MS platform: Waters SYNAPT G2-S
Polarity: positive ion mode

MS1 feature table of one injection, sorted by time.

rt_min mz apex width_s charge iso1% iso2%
0.11 307.859 3.1e2 16 - - -
0.13 127.979 4.8e2 38 - - -
0.16 150.915 3.0e2 9 - - -
0.17 118.086 1.8e2 8 - - -
0.17 143.961 1.7e2 18 - - -
0.19 243.882 1.1e2 9 - - -
0.21 101.949 2.2e2 10 - - -
0.21 410.769 1.2e2 10 - - -
0.21 316.795 1.1e2 9 - - -
0.21 156.075 6.9e1 10 - - -
0.22 309.850 3.2e2 6 - - -
0.22 194.116 2.1e2 16 - - -
0.22 348.884 1.2e2 10 - - -
0.22 211.890 1.2e2 8 - - -
0.22 239.886 1.2e2 10 - - -
0.26 156.042 2.2e2 12 - - -
0.28 140.994 1.2e2 14 - - -
0.30 114.971 3.3e2 9 - - -
0.30 260.881 1.2e2 9 - - -
0.32 408.785 3.3e2 22 - - -
0.32 138.962 1.6e2 36 - - -
0.32 269.910 1.6e2 10 - - -
0.32 193.917 1.2e2 9 - - -
0.33 222.956 2.0e2 8 - - -
0.33 140.967 1.3e2 14 - - -
0.33 187.126 1.1e2 16 - - -
0.35 270.888 1.6e2 16 - - -
0.35 122.059 1.2e2 10 - - -
0.35 134.943 1.2e2 12 - - -
0.35 93.975 1.1e2 15 - - -
0.36 142.962 3.9e2 10 - - -
0.36 89.940 3.3e2 13 - - -
0.36 201.864 3.0e2 12 - - -
0.36 185.893 1.5e2 25 - - -
0.36 242.883 1.3e2 12 - - -
0.38 309.854 2.4e2 7 - - -
0.38 301.075 2.0e2 11 - - -
0.38 161.096 1.7e2 8 - - -
0.38 144.982 1.0e2 32 - - -
0.39 275.887 2.0e2 15 - - -
0.39 114.960 1.4e2 4 - - -
0.39 173.928 1.1e2 12 - - -
0.39 365.787 1.0e2 9 - - -
0.41 141.935 2.3e2 9 - - -
0.41 290.857 1.4e2 7 - - -
0.41 145.035 1.3e2 7 - - -
0.41 309.936 1.3e2 18 - - -
0.41 96.937 8.4e1 7 - - -
0.42 101.964 2.5e2 9 - - -
0.42 176.984 1.5e2 34 - - -
0.42 277.880 1.5e2 27 - - -
0.42 348.886 7.8e1 7 - - -
0.47 102.013 3.3e2 22 - - -
0.47 98.972 2.0e2 7 - - -
0.47 171.148 2.0e2 24 - - -
0.47 193.905 1.4e2 13 - - -
0.47 293.853 1.3e2 5 - - -
0.47 250.898 1.3e2 14 - - -
0.47 263.866 1.2e2 24 - - -
0.49 236.936 2.2e2 12 - - -
0.49 214.894 1.6e2 22 - - -
0.49 138.966 1.1e2 10 - - -
0.51 307.860 3.0e2 6 - - -
0.51 173.871 2.5e2 12 - - -
0.51 234.860 2.4e2 8 - - -
0.51 114.983 2.2e2 4 - - -
0.51 363.789 1.7e2 23 - - -
0.51 242.887 1.4e2 9 - - -
0.52 112.956 3.6e2 16 - - -
0.52 161.012 1.4e2 8 - - -
0.54 218.927 3.7e2 6 - - -
0.54 99.969 3.0e2 25 - - -
0.54 184.886 2.2e2 11 - - -
0.54 140.991 1.8e2 6 - - -
0.54 179.915 1.6e2 11 - - -
0.54 142.958 1.5e2 7 - - -
0.54 73.938 1.2e2 17 - - -
0.54 297.834 9.6e1 7 - - -
0.54 182.985 8.2e1 5 - - -
0.55 213.888 3.2e2 21 - - -
0.55 199.179 1.2e2 7 - - -
0.55 152.056 1.0e2 19 - - -
0.55 55.934 8.4e1 6 - - -
0.55 149.917 7.7e1 12 - - -
0.55 125.972 7.1e1 16 - - -
0.57 184.883 2.7e2 10 - - -
0.57 117.934 1.5e2 14 - - -
0.57 150.914 1.4e2 21 - - -
0.57 172.860 1.4e2 9 - - -
0.57 175.920 1.2e2 11 - - -
0.59 273.892 2.0e2 6 - - -
0.59 270.914 1.9e2 8 - - -
0.59 208.914 1.6e2 13 - - -
0.59 179.925 1.5e2 10 - - -
0.59 130.008 1.1e2 37 - - -
0.59 56.942 8.7e1 12 - - -
0.60 219.936 1.9e2 8 - - -
0.60 275.874 7.9e1 12 - - -
0.62 241.883 4.7e2 18 - - -
0.62 218.926 3.4e2 5 - - -
